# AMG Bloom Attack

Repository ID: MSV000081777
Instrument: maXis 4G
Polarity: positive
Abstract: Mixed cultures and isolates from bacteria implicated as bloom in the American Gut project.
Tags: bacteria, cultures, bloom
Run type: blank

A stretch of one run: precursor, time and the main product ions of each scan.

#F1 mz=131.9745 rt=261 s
m/z 86.0967 | 9999; 89.9588 | 803; 90.9025 | 2207; 97.0074 | 1003; 106.0186 | 936; 108.9158 | 1572; 108.9542 | 936; 110.9896 | 1371; 113.9638 | 635; 115.9983 | 568; 118.9088 | 635; 122.0149 | 602.

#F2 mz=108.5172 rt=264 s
m/z 86.0067 | 2734; 87.0052 | 1573; 90.8921 | 599; 95.0154 | 1947; 96.0076 | 9999; 105.0139 | 2059; 105.9707 | 487.

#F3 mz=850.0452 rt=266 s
m/z 220.1093 | 472; 245.9363 | 1472; 246.9178 | 972; 247.9310 | 597; 248.9197 | 417; 266.9375 | 444; 300.9223 | 417; 315.9462 | 500; 320.9238 | 417; 338.0358 | 417; 359.9582 | 680; 372.3587 | 528; 372.4417 | 431; 409.4486 | 458; 411.9653 | 611; 431.9432 | 528; 471.9645 | 486; 498.8643 | 444; 556.8418 | 500; 563.9512 | 458; 584.6536 | 458; 653.0425 | 444; 655.9700 | 653; 675.9775 | 1361; 695.9554 | 444; 808.0001 | 9999; 809.0054 | 1875; 850.0416 | 1097.

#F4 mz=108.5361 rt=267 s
m/z 86.0021 | 1000; 87.0025 | 6825; 96.0099 | 9999; 98.0123 | 1034; 99.9462 | 621; 104.0168 | 552; 105.0124 | 1655; 106.0222 | 1034; 106.0306 | 1310.

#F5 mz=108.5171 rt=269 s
m/z 76.9993 | 504; 86.0078 | 1102; 87.0033 | 4172; 88.9588 | 346; 95.0122 | 945; 95.9361 | 504; 96.0095 | 9999; 98.0062 | 425; 99.9358 | 536; 105.0140 | 1669; 106.0067 | 346.

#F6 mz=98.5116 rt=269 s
m/z 74.9322 | 903; 86.0054 | 1070; 88.0259 | 836; 90.9490 | 836; 96.0092 | 9999.

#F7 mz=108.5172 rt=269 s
m/z 77.9977 | 652; 85.0679 | 966; 87.0029 | 9999; 92.0506 | 773; 96.0097 | 7826; 97.0131 | 604; 97.0269 | 893; 98.0104 | 1256; 99.9489 | 507; 105.0152 | 3598; 106.0347 | 1208.

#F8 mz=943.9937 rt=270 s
m/z 107.0894 | 828; 123.1168 | 1138; 132.9287 | 759; 207.0871 | 965; 218.9496 | 862; 227.0830 | 759; 233.0959 | 1276; 285.1068 | 931; 307.8803 | 1034; 323.0425 | 1379; 334.0861 | 965; 344.9523 | 793; 406.3185 | 828; 451.0220 | 862; 481.2056 | 793; 489.0065 | 1138; 569.8466 | 1241; 619.1725 | 828; 642.6597 | 793; 642.7529 | 828; 675.6419 | 1517; 739.8755 | 1207; 792.4455 | 828; 797.2892 | 828; 817.2999 | 931; 822.5172 | 828; 889.0618 | 1138; 943.9941 | 9999.

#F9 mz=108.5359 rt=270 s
m/z 83.0526 | 249; 86.0059 | 615; 86.8738 | 282; 87.0042 | 5151; 90.9435 | 332; 92.0539 | 349; 95.0121 | 964; 96.0092 | 9999; 96.0631 | 266; 97.0098 | 880; 99.9455 | 332; 105.0131 | 2010; 107.0163 | 864.

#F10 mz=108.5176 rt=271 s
m/z 86.0060 | 2311; 87.0044 | 8930; 90.9058 | 552; 90.9471 | 621; 95.0119 | 5068; 95.0386 | 1586; 96.0088 | 9999; 96.1135 | 1000; 104.0078 | 1138; 105.0153 | 3413; 106.0174 | 2690; 106.0333 | 1000.

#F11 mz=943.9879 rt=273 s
m/z 142.0657 | 825; 232.1151 | 660; 237.0023 | 590; 253.9633 | 566; 289.9933 | 613; 312.0055 | 707; 319.0069 | 637; 358.3450 | 825; 388.9835 | 566; 402.7117 | 566; 434.8177 | 660; 441.8278 | 613; 452.6802 | 566; 462.6727 | 637; 472.3711 | 566; 499.2140 | 637; 529.7977 | 684; 570.4900 | 590; 585.9997 | 707; 587.0364 | 660; 623.0437 | 637; 630.7031 | 1155; 673.5638 | 613; 720.9222 | 637; 766.5647 | 755; 811.4567 | 637; 883.0804 | 755; 943.9930 | 9999.

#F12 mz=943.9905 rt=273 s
m/z 86.0969 | 740; 102.0897 | 769; 110.0721 | 740; 152.0676 | 799; 163.0939 | 710; 193.0402 | 710; 193.0812 | 710; 199.0931 | 769; 206.9422 | 769; 221.0664 | 799; 235.0976 | 740; 246.1339 | 828; 257.0350 | 917; 384.0714 | 710; 428.8923 | 799; 442.7758 | 769; 450.9738 | 740; 521.7920 | 769; 534.8895 | 1095; 573.8930 | 1243; 579.6763 | 740; 752.4171 | 769; 829.8395 | 1213; 866.4294 | 1065; 886.6952 | 799; 940.3575 | 1183; 941.5132 | 769; 943.9936 | 9999.

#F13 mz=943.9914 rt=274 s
m/z 141.0043 | 661; 200.9348 | 533; 215.0158 | 554; 254.1600 | 576; 284.9124 | 512; 307.0966 | 512; 307.1320 | 512; 323.1355 | 682; 383.4121 | 640; 387.2990 | 533; 408.8357 | 704; 420.9190 | 1002; 475.3170 | 640; 478.1196 | 533; 542.2650 | 533; 545.9275 | 618; 547.6704 | 576; 606.7949 | 661; 645.5811 | 768; 707.0823 | 512; 742.7160 | 618; 763.5177 | 618; 785.6690 | 661; 787.2952 | 554; 797.2986 | 618; 893.9664 | 618; 922.0159 | 704; 943.9861 | 9999.

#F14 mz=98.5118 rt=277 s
m/z 86.0042 | 863; 87.0033 | 8197; 95.0118 | 1490; 96.0048 | 9999; 96.0440 | 627.

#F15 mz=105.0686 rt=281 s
m/z 79.0509 | 1206; 89.0409 | 592; 94.0128 | 658; 95.0511 | 702; 103.0543 | 1294; 105.0693 | 9999.

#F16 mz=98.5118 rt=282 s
m/z 87.0038 | 5126; 92.9453 | 924; 95.0114 | 1135; 95.9491 | 756; 96.0099 | 9999; 96.1183 | 924; 97.0065 | 1428.

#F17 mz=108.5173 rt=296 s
m/z 86.0051 | 1914; 87.0040 | 4321; 95.0113 | 2005; 96.0082 | 9999; 104.0075 | 957; 104.0301 | 1111; 105.0128 | 2807.

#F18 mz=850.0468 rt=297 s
m/z 169.9517 | 590; 175.9922 | 716; 182.9626 | 568; 233.0905 | 590; 233.9804 | 590; 245.9421 | 1915; 247.9875 | 547; 254.9781 | 526; 262.9208 | 632; 319.9301 | 1095; 320.8874 | 526; 334.8663 | 568; 339.9431 | 1158; 341.8939 | 526; 343.7986 | 547; 362.7032 | 800; 363.4264 | 611; 424.9410 | 695; 448.9144 | 1074; 523.1833 | 611; 582.1602 | 547; 612.9286 | 590; 614.9306 | 568; 656.0112 | 568; 675.9691 | 2106; 807.9982 | 9999; 809.0098 | 3642; 809.9707 | 547.

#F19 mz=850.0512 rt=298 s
m/z 152.0323 | 420; 183.9406 | 407; 212.9161 | 473; 216.9646 | 394; 243.9389 | 618; 244.9314 | 420; 245.9372 | 2195; 246.9245 | 959; 249.8844 | 394; 254.9740 | 525; 263.9283 | 499; 264.9168 | 486; 299.9212 | 762; 319.9344 | 460; 350.8710 | 434; 355.9756 | 434; 417.9555 | 630; 431.9493 | 591; 444.8726 | 381; 519.7142 | 381; 531.2916 | 420; 543.9620 | 460; 675.9850 | 1682; 693.9972 | 447; 808.0057 | 9999; 809.0107 | 1878; 809.7900 | 407; 850.0444 | 2090.

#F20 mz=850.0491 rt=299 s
m/z 129.1006 | 380; 164.9599 | 392; 180.9432 | 430; 205.0675 | 354; 230.9229 | 721; 232.9203 | 418; 233.1277 | 405; 245.9341 | 595; 246.9208 | 886; 247.9364 | 481; 263.9465 | 456; 299.9218 | 405; 319.9317 | 861; 359.9447 | 532; 384.8892 | 392; 429.9558 | 468; 434.1555 | 405; 460.9853 | 456; 501.0283 | 430; 543.9670 | 595; 655.9652 | 405; 675.9799 | 1747; 693.9849 | 696; 807.9982 | 9999; 809.0099 | 1848; 810.0104 | 633; 843.7126 | 633; 850.0512 | 633.

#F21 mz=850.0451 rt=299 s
m/z 153.9757 | 341; 164.9633 | 473; 175.9865 | 858; 185.9281 | 363; 187.9427 | 385; 212.9147 | 506; 242.9325 | 330; 245.9329 | 506; 246.9263 | 704; 247.0092 | 473; 248.9397 | 363; 254.9618 | 330; 309.0111 | 330; 320.9201 | 451; 397.9465 | 363; 430.0518 | 418; 431.9554 | 528; 481.9667 | 352; 543.9593 | 792; 608.7329 | 385; 635.9550 | 374; 655.9998 | 748; 675.9880 | 1078; 807.9962 | 9999; 808.1594 | 385; 809.0018 | 2024; 818.6589 | 341; 850.0521 | 759.

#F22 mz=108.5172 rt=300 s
m/z 77.9949 | 1045; 86.0328 | 593; 87.0033 | 9999; 88.9469 | 537; 95.0119 | 2090; 95.9897 | 1440; 96.0087 | 7939; 97.0110 | 1554; 98.0149 | 791; 104.0162 | 537; 105.0135 | 3474; 106.0125 | 1977.

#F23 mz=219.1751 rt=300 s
m/z 97.9952 | 6586; 118.0708 | 5364; 119.0846 | 6097; 120.0925 | 6826; 122.9857 | 6586; 136.0846 | 5853; 153.9746 | 6826; 171.9452 | 5364; 185.0778 | 6097; 189.1235 | 6341; 190.9645 | 4635; 195.0180 | 6826; 196.1163 | 6097; 201.1064 | 3658; 203.1015 | 5608; 204.9540 | 5120; 207.0203 | 5608; 211.0132 | 9999; 217.2482 | 7071.

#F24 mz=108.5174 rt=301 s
m/z 87.0042 | 5092; 88.0215 | 473; 90.9507 | 1164; 95.0132 | 3928; 95.9502 | 763; 96.0096 | 9999; 97.0084 | 1418; 97.0308 | 836; 98.0021 | 836; 99.0134 | 982; 100.0255 | 873; 104.0176 | 1345; 105.0129 | 3564; 106.0119 | 509; 106.0309 | 909.

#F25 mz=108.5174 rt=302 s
m/z 78.0041 | 711; 86.0073 | 663; 87.0034 | 5117; 95.0100 | 1114; 95.9830 | 663; 96.0090 | 9999; 100.0211 | 616; 105.0132 | 1943; 106.0158 | 1042; 107.0127 | 521.

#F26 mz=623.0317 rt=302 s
m/z 185.9473 | 2500; 204.9775 | 3269; 210.9239 | 2172; 212.9153 | 4177; 241.9476 | 2363; 243.9423 | 3489; 244.9252 | 1924; 245.9363 | 9999; 246.9183 | 7036; 247.9329 | 4013; 248.9188 | 2061; 265.9458 | 2198; 269.9361 | 2391; 286.9341 | 1787; 287.9482 | 4700; 289.9444 | 2666; 309.9633 | 1924; 329.9618 | 2941; 331.9534 | 3820; 333.9513 | 1787; 351.9562 | 2254; 393.9650 | 3738; 415.9788 | 2226; 455.9919 | 4507; 475.9934 | 4975; 477.9832 | 3793; 540.0078 | 4946; 623.0303 | 9454.

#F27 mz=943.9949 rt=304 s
m/z 120.0249 | 820; 197.1285 | 978; 261.9572 | 1041; 265.0320 | 726; 379.9380 | 662; 399.8450 | 757; 411.8703 | 757; 418.1116 | 631; 513.0143 | 1009; 542.7039 | 694; 605.7087 | 1009; 620.0288 | 631; 652.8085 | 851; 676.8688 | 757; 684.9571 | 1072; 708.0962 | 883; 709.1147 | 1356; 718.6674 | 1136; 759.7645 | 631; 803.5721 | 1104; 808.1608 | 788; 864.4655 | 820; 888.4102 | 757; 933.0613 | 757; 934.8109 | 1609; 940.3862 | 978; 941.8712 | 1451; 943.9872 | 9999.

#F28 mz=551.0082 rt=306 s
m/z 80.9501 | 1422; 95.0105 | 5019; 115.9606 | 5395; 133.9703 | 7529; 181.0100 | 1548; 212.9144 | 1548; 236.9577 | 1465; 246.9243 | 2342; 247.9312 | 1799; 268.8976 | 1966; 268.9230 | 1380; 293.9445 | 1465; 339.0580 | 1380; 424.9749 | 1465; 452.2118 | 1380; 457.2179 | 1548; 480.9967 | 2092; 493.7856 | 1380; 495.1627 | 1882; 507.5018 | 3388; 508.1538 | 1632; 527.9977 | 5395; 530.9894 | 1882; 536.9968 | 9999; 537.5045 | 2134; 537.9955 | 7699; 538.4968 | 2134; 539.5036 | 2929.

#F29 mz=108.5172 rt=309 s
m/z 86.0005 | 819; 87.0038 | 7304; 88.0663 | 580; 89.9082 | 785; 91.0387 | 1194; 95.0141 | 3003; 96.0095 | 9999; 96.0487 | 922; 99.9127 | 990; 100.9437 | 648; 105.0131 | 1262.

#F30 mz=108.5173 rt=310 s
m/z 87.0037 | 3850; 88.0204 | 1295; 96.0095 | 9999; 99.9494 | 1402; 105.0145 | 2195; 106.0163 | 4028.
